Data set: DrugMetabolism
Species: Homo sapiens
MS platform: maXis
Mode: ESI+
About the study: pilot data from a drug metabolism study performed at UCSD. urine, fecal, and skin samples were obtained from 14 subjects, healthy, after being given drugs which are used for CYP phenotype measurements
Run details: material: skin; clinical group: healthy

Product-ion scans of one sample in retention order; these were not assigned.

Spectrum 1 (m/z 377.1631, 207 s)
strong (>30%): 258.1006
medium (5-30%): 259.1039
weak (<5%): 118.9711 127.0673 137.0544 145.0667 149.0539 154.0678 173.1126 178.9975 189.0436 191.0472 197.0089 197.0861 206.0815 209.0625 211.0736 277.0729 279.1123 295.0843 296.0888 313.0981 319.1601 359.2169 363.1737 375.1804 375.2174

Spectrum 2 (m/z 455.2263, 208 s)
strong (>30%): 455.2249
medium (5-30%): 453.2051 453.2780
weak (<5%): 84.0821 130.1118 135.0694 155.0923 157.0313 163.0715 165.1255 181.0830 187.0971 221.1559 233.0740 241.1435 243.1041 253.0605 253.1402 261.1091 265.1225 269.0157 271.0871 275.1174 283.1484 290.0995 290.1688 297.1862 313.0979 369.1715 371.0702 387.1980 402.6635 425.1841 437.3201 440.2569 452.2722

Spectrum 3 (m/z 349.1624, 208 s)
strong (>30%): 347.1447 349.1618
medium (5-30%): 149.0279 149.0548 183.0965 197.0139 213.0642 231.1160 233.0776 244.0848 315.1276 347.1780 347.2199
weak (<5%): 101.0514 105.0264 109.0937 135.0759 138.0255 139.1097 148.1072 163.0706 181.0452 185.1154 185.1346 192.1008 197.1007 209.0517 209.1876 227.1272 241.1243 249.1094 253.1305 273.1491 285.2240 325.6663 333.2910

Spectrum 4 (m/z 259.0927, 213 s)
strong (>30%): 259.0928
weak (<5%): 137.0531

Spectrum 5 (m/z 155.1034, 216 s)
strong (>30%): 109.0958
medium (5-30%): 95.0444 95.0834 97.9842 109.0587 113.9673 137.0885 139.0975 143.0687
weak (<5%): 82.0583

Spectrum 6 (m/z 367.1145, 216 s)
strong (>30%): 365.1371 367.1132
medium (5-30%): 365.1899 365.2286
weak (<5%): 111.0748 115.0719 134.9777 139.0040 139.1017 149.0658 162.9727 165.0854 173.1102 176.0662 180.9868 181.0048 191.0950 195.0456 209.1261 225.1465 232.1272 237.0478 249.1109 249.1411 251.1290 262.1085 275.2173 307.1645 307.1888 311.0844 311.1924 313.2475 331.1259 346.1896 349.2237 365.2657

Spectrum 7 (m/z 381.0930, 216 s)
strong (>30%): 233.0766 381.0934
medium (5-30%): 379.2073
weak (<5%): 123.0308 125.0537 137.0836 141.0932 141.1221 145.0978 149.0561 161.0891 164.0349 201.1564 202.0973 203.1137 207.1398 209.0968 217.0549 222.1466 223.1394 224.1131 232.1178 234.0834 260.1201 267.1381 279.1201 297.1144 309.2268 310.1590 319.1634 321.1655 326.2176 339.1077 353.1198 363.2552 379.1754

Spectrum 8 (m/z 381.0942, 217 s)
strong (>30%): 233.0770 381.0941
weak (<5%): 87.0377 123.0366 127.1057 135.0760 143.0821 149.0527 155.1017 157.0828 191.1017 195.0935 215.0179 217.0807 219.0986 230.0682 234.0809 241.1606 249.1443 253.1406 265.2105 269.1425 273.0387 282.0896 295.2091 298.1541 310.1039 334.0970 335.2147 345.2475 347.2176 363.2097 363.2631 372.1824 379.2074 379.2385

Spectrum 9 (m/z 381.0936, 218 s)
strong (>30%): 233.0746 381.0939
medium (5-30%): 111.1142 123.0358 127.1015 130.0667 135.1102 143.0908 149.0817 151.0389 173.0504 176.1054 179.1633 182.1243 183.1350 187.1561 195.0987 200.1329 215.0340 217.0443 218.0893 251.1455 260.0936 273.1342 274.1754 276.2156 277.1347 277.1760 282.0849 325.2681 345.2266 361.2417 363.2989 373.2036 379.2072 379.2426

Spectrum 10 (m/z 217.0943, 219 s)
strong (>30%): 217.0946
medium (5-30%): 105.0263 129.0589 149.0213 193.0793 194.1045 202.1164 204.0625 207.0432
weak (<5%): 95.0788

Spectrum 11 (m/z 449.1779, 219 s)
strong (>30%): 149.0191 149.0559 449.1780
medium (5-30%): 89.0546 150.0592 193.0840 237.0755 447.2318
weak (<5%): 90.0567 105.0280 125.0930 133.0822 150.0236 161.9175 163.0731 165.1024 191.0782 194.1159 195.0914 211.0913 229.0647 233.0764 238.0762 277.1488 281.0969 282.1100 295.0898 297.0701 320.1563 327.1373 333.0931 341.1036 343.1265 370.6617 411.2430 447.2667

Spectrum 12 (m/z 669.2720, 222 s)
strong (>30%): 337.1041 353.0992 609.2508 669.2715
medium (5-30%): 354.1043 489.2037 549.2310 667.3548
weak (<5%): 107.0790 169.0940 199.1166 227.1425 239.0872 243.1917 279.1217 326.7964 337.1986 353.2228 354.1988 355.1168 357.1794 361.1631 365.1933 367.1411 373.2139 395.2231 397.1974 429.1917 459.2415 513.3212 526.2183 599.2462 610.2377 666.4079 666.4421 667.3113

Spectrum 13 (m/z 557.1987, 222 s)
strong (>30%): 557.1953
medium (5-30%): 143.1020 157.0797 201.1303 233.0758 261.1062 261.1461 279.2154 283.1767 315.1616 321.1771 365.1388 385.2233 439.2635 443.2172 519.3315 521.3570 536.3408 555.2454 555.2961
weak (<5%): 89.0534 111.0758 117.0660 157.1131 160.0712 244.0827 250.2069 277.1409 311.0836 338.1636 347.0779 347.6551 355.1882 476.1678 499.2260 505.3619

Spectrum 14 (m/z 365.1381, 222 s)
strong (>30%): 365.1354
medium (5-30%): 363.2198
weak (<5%): 99.0370 156.0734 162.1320 167.1091 171.0065 171.1190 173.0229 175.0726 179.0938 180.9888 183.0643 183.1386 207.1022 208.0468 239.1317 243.1179 246.1256 254.0814 261.0687 265.1058 273.1851 275.1109 283.1552 298.1562 302.2109 307.1935 323.0201 328.1523 328.2343 346.2420 347.2025 351.1714 354.1848 363.1652

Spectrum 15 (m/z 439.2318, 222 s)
strong (>30%): 439.2284
medium (5-30%): 81.0624 93.0627 116.9585 149.0559 150.0647 163.0731 183.1231 193.0845 193.1224 207.1319 211.1395 220.1242 225.0629 229.1217 235.1621 239.1792 241.0583 263.1623 271.1263 294.1127 303.0957 312.1288 317.0757 334.1877 345.1117 351.2436 363.7074 436.2563 437.1566 437.2125 437.2741
weak (<5%): 95.0824 173.0775 333.2006 419.7035

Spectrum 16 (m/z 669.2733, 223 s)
strong (>30%): 669.2719
medium (5-30%): 337.1025 338.1082 353.0987 354.1071 549.2276 609.2495 610.2518
weak (<5%): 153.0962 169.0951 170.0982 173.0917 195.1062 206.1271 227.1419 228.1434 279.1236 313.1023 337.1596 337.2299 349.1973 369.1673 385.2256 401.7144 419.8960 429.1874 489.2019 490.2042 550.2390 611.2652 620.9733 665.4548 666.3163 667.2641 667.3313 667.3970

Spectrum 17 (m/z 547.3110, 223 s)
strong (>30%): 337.1042 545.3395
medium (5-30%): 171.0999 189.1122 213.1089 227.1269 233.0808 261.1104 307.1926 333.2198 335.1901 337.0670 337.1997 337.2362 338.1108 339.1083 353.1079 359.2039 369.2227 373.2266 375.2339 387.2364 411.2852 412.2804 415.2236 511.2857 529.3118 530.2815 545.2294 545.2830
weak (<5%): 105.0219 291.1577 360.2139 446.2369 527.3112 544.3563

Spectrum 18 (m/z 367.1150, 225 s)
strong (>30%): 365.1368 367.1144
weak (<5%): 81.0629 85.0207 89.0522 105.0258 109.0074 123.0375 153.0523 153.0896 165.0836 173.1212 200.1073 203.1629 209.1210 221.1489 227.1490 233.0737 249.0527 253.0770 262.0831 263.1636 292.1536 319.6571 326.1887 326.2617 328.1961 331.2102 333.2244 341.0999 346.2524 347.2876 352.1180 365.1913 365.2267 365.2975

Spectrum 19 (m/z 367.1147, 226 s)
strong (>30%): 365.1374 367.1154
medium (5-30%): 167.0640 365.1940 365.2339
weak (<5%): 107.0474 123.0255 127.1110 133.0988 135.0378 135.0616 139.0212 149.0537 155.0902 156.0094 157.1184 167.1026 180.0949 195.1154 195.1443 201.1519 209.0770 219.0923 233.0786 233.1082 233.1505 243.0979 249.0537 267.1216 285.1281 315.2628 347.2236 349.1993 351.2184 356.1833 365.0890

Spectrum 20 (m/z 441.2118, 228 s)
strong (>30%): 149.0560 163.0716 233.0750 439.1370
medium (5-30%): 83.0838 117.0870 123.1111 125.0904 127.1060 142.9369 164.0752 171.0819 173.0779 193.0843 203.0841 206.1378 211.0858 217.1098 233.1396 276.1775 289.0972 290.2677 307.1152 334.0849 335.1801 338.1392 343.1252 348.1270 353.2110 365.1642 366.1630 403.2796 421.2410 439.2217 439.2659 441.2174

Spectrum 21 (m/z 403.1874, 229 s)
strong (>30%): 149.0563 184.9976 229.0264
medium (5-30%): 83.0053 109.0592 163.0705 183.0974 189.1189 193.0875 200.0845 203.0125 212.0942 215.1674 230.0285 233.1426 237.1064 237.1572 240.0810 241.0646 285.0876 291.0551 296.1140 297.1284 298.1286 301.1255 310.1948 322.7012 341.1398 347.2250 348.1405 383.1997 387.2462 389.2253 401.1194 401.2243 403.1825

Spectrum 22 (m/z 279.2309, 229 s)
strong (>30%): 279.2327
medium (5-30%): 79.0490 81.0634 83.0774 84.0814 85.0969 93.0668 95.0788 99.0462 113.0905 121.0947 123.1116 126.1293 133.0981 137.1053 141.1167 149.0588 149.0954 150.1367 153.1289 159.1169 160.1059 163.1039 167.1062 169.1181 173.1394 181.0792 187.1432 217.0678 260.1775 261.2196 262.2221 263.1597 277.1758
weak (<5%): 96.0835 143.1064

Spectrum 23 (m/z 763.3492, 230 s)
strong (>30%): 763.3495
medium (5-30%): 159.0765 175.1064 187.1092 193.1648 221.1177 229.1645 245.0329 252.0951 263.1753 312.6840 317.1892 351.2108 395.2384 407.2454 417.1359 429.7629 431.1920 433.2033 444.2536 449.2492 451.2479 453.2563 455.2299 459.1372 463.2680 478.2049 515.3126 570.5361 572.7635 587.3916 674.0056 685.3537 742.4574 759.3787 761.4299

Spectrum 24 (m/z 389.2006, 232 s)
strong (>30%): 182.0330 210.0618 238.0933 266.1264 329.1509
medium (5-30%): 135.0163 135.0815 140.0014 147.1117 149.0533 153.9977 163.0018 163.0745 164.0105 190.9822 191.0359 219.0691 237.0663 247.0445 247.1002 247.1474 256.1356 265.1432 266.3289 267.1374 273.0835 275.1265 288.9850 306.9990 321.1213 333.1078 363.0572
weak (<5%): 183.0363 189.1124 231.0736 387.2303

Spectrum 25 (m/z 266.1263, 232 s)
strong (>30%): 140.0012 154.0002 163.0024 182.0315 210.0631
medium (5-30%): 90.0141 99.0770 133.0551 163.0690 177.0620 180.9883 183.0287 187.0241 187.1063 187.1429 190.9831 191.0230 191.0380 192.9981 194.1027 203.0086 207.0535 211.0623 219.0498 219.0695 221.0600 229.1325 237.0622 238.1015 239.0930 239.2048 240.1020 247.0478 263.0016 266.1229

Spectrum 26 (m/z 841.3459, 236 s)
strong (>30%): 841.3454
medium (5-30%): 721.3062 781.3242 782.3237
weak (<5%): 161.1383 167.0892 207.1080 221.1322 232.1193 279.1743 281.1819 339.2003 399.2251 400.2255 417.2255 421.1873 459.2428 462.2688 481.2199 482.2192 487.2603 541.2493 601.2590 661.2869 664.2575 683.4728 722.3103 723.3134 756.9537 782.9311 783.3351 821.2615 828.4233 837.3743 839.3453 839.3846

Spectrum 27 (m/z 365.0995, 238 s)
strong (>30%): 365.1008
medium (5-30%): 135.0159 149.0547 153.0488 159.0468 181.0461 195.0356 211.1012 251.0315 253.0345 363.1538 363.2186
weak (<5%): 99.0735 105.0282 121.0962 171.1226 181.1019 186.0511 187.0242 217.0484 218.0702 222.1053 227.2017 243.1429 251.1134 252.0433 265.1711 287.1788 289.1497 293.2025 313.1068 315.1194 321.1135 324.0937 329.2401 352.1726

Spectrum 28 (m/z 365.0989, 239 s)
strong (>30%): 365.0988
weak (<5%): 133.0759 145.0315 180.9816 243.0967 251.0331 263.0766 285.1324 345.2437 347.1713 363.2189

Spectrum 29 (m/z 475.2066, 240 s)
strong (>30%): 163.0715 475.2066
medium (5-30%): 89.0532 149.0188 149.0549 161.0322 164.0785 223.0889 237.0756 355.1670 415.1852 473.3117
weak (<5%): 117.0868 127.1080 150.0222 161.1290 179.1038 219.1002 221.1164 233.0710 239.0756 257.0966 258.1066 262.1027 263.1249 280.2665 287.0200 295.1340 296.1201 322.1270 333.2264 361.1353 419.1418 436.3203 473.2169 473.3661

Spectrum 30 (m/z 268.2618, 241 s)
strong (>30%): 268.2630
weak (<5%): 95.0782 121.0575 121.0786 123.1131 125.0873 139.1456 144.0343 147.0736 149.0904 151.0362 151.1116 151.1426 155.1016 155.1365 157.0105 170.0887 177.0205 178.0548 185.0430 192.1405 213.0172 223.2050 228.0620 229.1166 231.0676 233.1895 236.0848 237.0670 249.0417 249.1646 251.1974 253.0016 261.1033 261.1690 264.1132

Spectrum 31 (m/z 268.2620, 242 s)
strong (>30%): 268.2631
medium (5-30%): 81.0630 113.0542 125.0922 155.0803 174.1353 179.0960 191.1036 211.2037 249.1382 251.2029 263.0710
weak (<5%): 91.0470 111.0587 119.0824 133.0578 135.1107 145.0847 149.0925 157.0074 158.1007 191.1767 203.1573 205.0143 207.0706 207.1011 221.1508 223.1111 223.1677 226.0486 234.1559 250.1657

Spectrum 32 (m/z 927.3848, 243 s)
strong (>30%): 927.3831
medium (5-30%): 867.3601 868.3622
weak (<5%): 168.0865 195.0950 209.1332 221.1294 268.2585 305.1842 305.2177 365.2136 366.2176 369.1947 371.3225 425.2408 426.2301 437.1896 507.2328 539.3068 567.2582 579.3150 611.2588 620.2279 627.2761 628.2901 665.6487 687.3149 747.2795 747.3244 748.3182 807.3426 808.3419 868.3038 869.3636 924.4056 925.4657

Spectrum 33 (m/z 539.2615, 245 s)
strong (>30%): 187.0481 243.1124 299.1769 479.2410
medium (5-30%): 143.1011 149.0921 175.0519 188.0530 191.1380 244.1175 247.0674 300.1838 359.1977 363.1559 377.2043 419.2149 420.2263 423.1781 480.2538 505.3537 521.3452 539.2694
weak (<5%): 127.1081 207.1293 209.1502 221.1414 227.1596 245.1085 265.0848 265.1816 279.1339 297.2077 299.1221 381.1578 395.2098 537.3280

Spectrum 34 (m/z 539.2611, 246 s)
strong (>30%): 187.0474 243.1118 299.1748
medium (5-30%): 105.0669 107.0802 125.0906 143.1023 154.1294 183.0994 183.1395 188.0532 207.1261 209.1558 221.1526 227.1589 244.1193 245.1580 261.1230 265.1676 300.1813 303.1453 307.0970 317.1844 335.2187 359.1900 363.1521 377.2164 397.2181 419.2181 423.1805 479.2370 480.2371 503.3404 521.3440 537.2037 537.3265

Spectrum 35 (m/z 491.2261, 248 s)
strong (>30%): 491.2217
medium (5-30%): 149.0580 369.1923 375.1363 431.2182 488.3230 489.2755 489.3295
weak (<5%): 109.0956 127.1053 135.1135 147.1058 153.0878 157.0813 167.1032 171.1236 179.1110 183.1088 209.1496 223.1251 227.1240 238.1759 251.1210 260.1475 265.1912 271.1154 272.1171 281.7195 332.1804 337.1121 423.3319 444.3559 453.3441 465.2931 471.3289 489.1683

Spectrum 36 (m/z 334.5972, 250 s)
strong (>30%): 149.0556 150.0592
medium (5-30%): 105.0274 178.9968 285.0606
weak (<5%): 106.0306 149.0963 151.0606 160.9864 196.9874 197.0086 215.0281 216.0251 249.0405 265.0090 267.0495 273.0790 286.0750 304.3085 308.2796 318.2179 327.0452

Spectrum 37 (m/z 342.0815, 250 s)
strong (>30%): 105.0279 149.0565 283.0249
medium (5-30%): 106.0312 150.0577 163.0723 182.9702 194.9706 238.9998 265.0125 281.0291 284.0276 340.1130 340.3562 342.0829
weak (<5%): 151.0637 198.9996 200.9813 208.9869 212.9793 220.9902 230.9945 233.1585 237.0015 240.0034 263.0149 266.0156 267.0120 277.2130 282.0365 283.2418 283.9710 285.0211 305.2138 307.2253 339.1151

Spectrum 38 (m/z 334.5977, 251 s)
strong (>30%): 149.0555
medium (5-30%): 105.0281 150.0593 178.9982 197.0088 215.0200 285.0605
weak (<5%): 106.0313 151.0603 152.0643 160.9881 205.0154 223.0325 249.0393 267.0499 273.0739 326.1603 327.0493

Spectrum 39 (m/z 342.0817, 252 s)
strong (>30%): 105.0281 149.0567 283.0251 342.0826
medium (5-30%): 106.0303 150.0618 163.0734 182.9697 196.9514 212.9825 220.9887 238.9998 265.0156 267.0163 281.0283 284.0259 285.0256 340.1130
weak (<5%): 77.0336 109.0971 163.0508 194.9623 200.9826 211.9823 236.9976 240.0006 253.2138 266.0153 269.0113 277.2229 287.0217 297.2411 305.2070 325.0138 325.2192 340.3548

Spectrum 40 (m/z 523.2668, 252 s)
strong (>30%): 149.0560 184.0705 262.9925 319.0561 449.1942 523.2643
medium (5-30%): 125.0924 139.0723 143.1055 180.9881 198.9997 216.9857 234.9976 236.0025 237.0473 244.9834 251.0705 263.9968 281.0032 293.1123 295.0972 296.0979 320.0562 334.0913 357.1312 360.2756 375.1196 393.1302 450.1985 503.3309 504.3484 520.3354 521.2820 521.3052 521.3428
weak (<5%): 207.0032
